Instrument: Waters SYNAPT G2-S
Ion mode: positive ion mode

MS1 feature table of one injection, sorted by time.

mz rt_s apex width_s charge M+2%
196.133 206 2.9e2 15 - -
234.950 206 1.8e2 24 - -
150.114 206 1.4e2 7 - -
212.017 206 1.0e2 14 - -
125.108 206 8.9e1 16 - -
270.916 207 2.1e2 74 - -
288.922 207 1.4e2 10 - -
141.072 207 1.2e2 28 - -
235.169 207 1.1e2 17 - -
193.917 207 1.1e2 17 - -
293.108 208 1.4e2 24 - -
195.932 208 1.0e2 7 - -
192.939 209 2.6e2 19 - -
247.943 209 1.7e2 81 - -
281.051 209 1.2e2 4 - -
181.929 209 1.0e2 8 - -
189.947 209 1.0e2 23 - -
193.921 210 1.4e2 9 - -
124.957 210 1.2e2 6 - -
282.221 210 1.1e2 31 - -
244.936 211 1.9e2 16 - -
352.193 211 1.1e2 52 - -
137.987 211 1.1e2 25 - -
262.864 211 1.0e2 16 - -
165.902 211 1.0e2 30 - -
157.975 211 1.0e2 6 - -
276.898 211 9.2e1 7 - -
264.873 212 1.4e2 37 - -
272.930 212 1.4e2 71 - -
271.889 212 9.9e1 10 - -
193.131 214 1.7e2 31 - -
233.099 214 1.4e2 27 - -
313.906 214 1.3e2 27 - -
195.969 214 1.1e2 12 - -
128.985 214 1.0e2 30 - -
132.976 214 1.0e2 8 - -
203.106 214 8.7e1 15 - -
260.068 214 8.4e1 26 - -
136.931 215 5.2e2 205 - -
208.986 215 1.3e2 19 - -
186.185 215 1.2e2 13 - -
186.900 215 9.1e1 9 - -
347.861 215 8.3e1 9 - -
270.887 216 1.1e2 36 - -
198.987 216 8.8e1 6 - -
162.999 216 8.8e1 7 - -
140.952 218 1.7e2 24 - -
234.935 218 1.4e2 15 - -
196.917 218 1.3e2 10 - -
186.923 218 1.2e2 29 - -
245.077 218 1.0e2 11 - -
173.931 218 1.0e2 14 - -
174.972 219 5.0e2 42 - -
175.131 219 1.3e2 26 - -
268.917 219 1.2e2 9 - -
190.996 219 1.2e2 12 - -
158.975 219 1.2e2 12 - -
140.994 219 8.5e1 5 - -
244.936 220 1.2e2 28 - -
256.895 220 1.2e2 22 - -
274.875 220 9.7e1 8 - -
260.889 221 1.3e2 8 - -
210.950 221 1.2e2 11 - -
172.976 221 1.0e2 31 - -
154.968 221 9.7e1 13 - -
145.990 223 1.6e2 32 - -
258.893 223 1.6e2 6 - -
414.269 223 1.4e2 56 - -
131.083 223 1.3e2 41 - -
231.897 223 1.2e2 40 - -
100.076 223 1.2e2 20 - -
287.889 223 1.1e2 38 - -
117.959 223 9.2e1 24 - -
195.121 224 2.5e2 15 - -
180.990 224 1.3e2 19 - -
336.867 224 1.2e2 17 - -
245.185 225 2.1e2 24 - -
247.892 225 1.3e2 31 - -
212.016 225 9.9e1 16 - -
203.938 226 1.5e2 23 - -
172.953 226 1.4e2 34 - -
209.928 226 1.3e2 40 - -
286.922 226 1.3e2 20 - -
125.963 226 1.2e2 23 - -
161.132 226 1.1e2 9 - -
111.092 226 1.0e2 20 - -
143.960 226 8.9e1 18 - -
249.938 227 1.0e2 15 - -
286.891 227 1.0e2 22 - -
208.958 227 9.3e1 4 - -
156.890 227 8.4e1 7 - -
199.997 228 2.9e2 26 - -
234.933 228 1.6e2 14 - -
167.019 228 1.5e2 30 - -
240.884 228 1.4e2 18 - -
139.050 228 1.2e2 28 - -
189.935 228 1.2e2 14 - -
252.143 228 1.1e2 16 - -
297.873 228 1.0e2 25 - -
279.160 228 9.7e1 7 - -
195.959 229 1.8e2 9 - -
263.866 229 1.3e2 17 - -
212.963 229 1.2e2 38 - -
259.116 229 9.0e1 11 - -
128.971 229 8.7e1 9 - -
218.940 229 8.5e1 19 - -
258.966 229 8.5e1 8 - -
218.107 230 2.5e2 25 - -
193.907 230 1.6e2 16 - -
168.955 230 1.5e2 47 - -
184.992 230 1.1e2 20 - -
158.970 230 1.1e2 8 - -
242.923 230 1.0e2 19 - -
247.941 230 1.0e2 12 - -
304.897 230 9.7e1 13 - -
171.015 230 8.9e1 17 - -
165.983 232 1.4e2 20 - -
233.077 232 1.4e2 50 - -
264.874 232 1.3e2 14 - -
195.931 232 1.3e2 8 - -
119.088 232 1.1e2 28 - -
334.834 232 8.8e1 11 - -
142.962 233 1.6e2 18 - -
208.135 233 1.2e2 9 - -
239.957 233 1.1e2 17 - -
186.959 233 8.6e1 6 - -
247.943 234 1.3e2 25 - -
191.143 234 1.2e2 66 - -
145.989 234 1.2e2 23 - -
258.946 234 1.0e2 13 - -
274.880 234 8.5e1 13 - -
293.107 235 1.4e2 39 - -
146.980 235 1.3e2 37 - -
154.942 236 2.5e2 25 - -
190.995 236 1.4e2 28 - -
125.986 237 2.7e2 8 - -
232.943 237 1.4e2 58 - -
191.917 237 1.1e2 19 - -
267.952 238 2.9e2 23 - -
234.950 238 2.1e2 21 - -
138.971 238 1.6e2 14 - -
318.865 238 1.2e2 23 - -
268.906 238 1.2e2 10 - -
136.035 238 9.6e1 18 - -
186.899 238 8.7e1 10 - -
177.957 239 2.2e2 57 - -
256.900 239 1.4e2 10 - -
264.898 239 1.3e2 15 - -
187.925 239 1.2e2 32 - -
235.169 239 1.1e2 32 - -
143.959 239 1.0e2 9 - -
277.125 240 2.4e2 31 - -
183.933 240 1.5e2 32 - -
288.923 240 1.3e2 27 - -
205.931 240 1.2e2 15 - -
274.877 240 9.6e1 14 - -
325.869 240 9.0e1 15 - -
284.893 241 1.8e2 43 - -
193.919 241 1.4e2 8 - -
414.265 241 1.1e2 18 - -
224.927 241 1.1e2 41 - -
209.927 241 1.1e2 26 - -
136.922 242 2.4e2 75 - -
126.972 242 1.4e2 9 - -
259.891 242 1.3e2 5 - -
172.954 242 1.3e2 25 - -
129.953 242 1.2e2 32 - -
194.941 242 9.9e1 11 - -
184.925 242 9.2e1 25 - -
177.949 243 2.4e2 61 - -
254.869 243 1.1e2 20 - -
119.048 243 1.1e2 7 - -
184.957 243 8.7e1 9 - -
336.870 244 1.5e2 12 - -
119.088 244 1.2e2 6 - -
186.924 244 1.2e2 17 - -
233.100 244 1.1e2 16 - -
186.184 244 1.0e2 6 - -
223.908 244 9.8e1 4 - -
201.887 244 9.3e1 18 - -
168.013 244 9.3e1 7 - -
194.955 245 2.0e2 5 - -
128.970 245 1.2e2 11 - -
125.003 245 1.2e2 14 - -
206.928 245 1.1e2 5 - -
181.073 245 9.4e1 16 - -
242.921 246 1.4e2 9 - -
144.081 246 1.0e2 35 - -
125.107 246 1.0e2 24 - -
527.240 246 8.4e1 16 - -
259.896 247 1.8e2 21 - -
181.933 247 1.3e2 25 - -
154.932 247 1.2e2 7 - -
309.202 247 1.2e2 7 - -
131.084 247 1.1e2 8 - -
162.937 247 1.0e2 13 - -
192.139 249 2.3e2 39 - -
155.154 249 1.5e2 34 - -
137.988 249 1.4e2 12 - -
139.050 249 1.4e2 16 - -
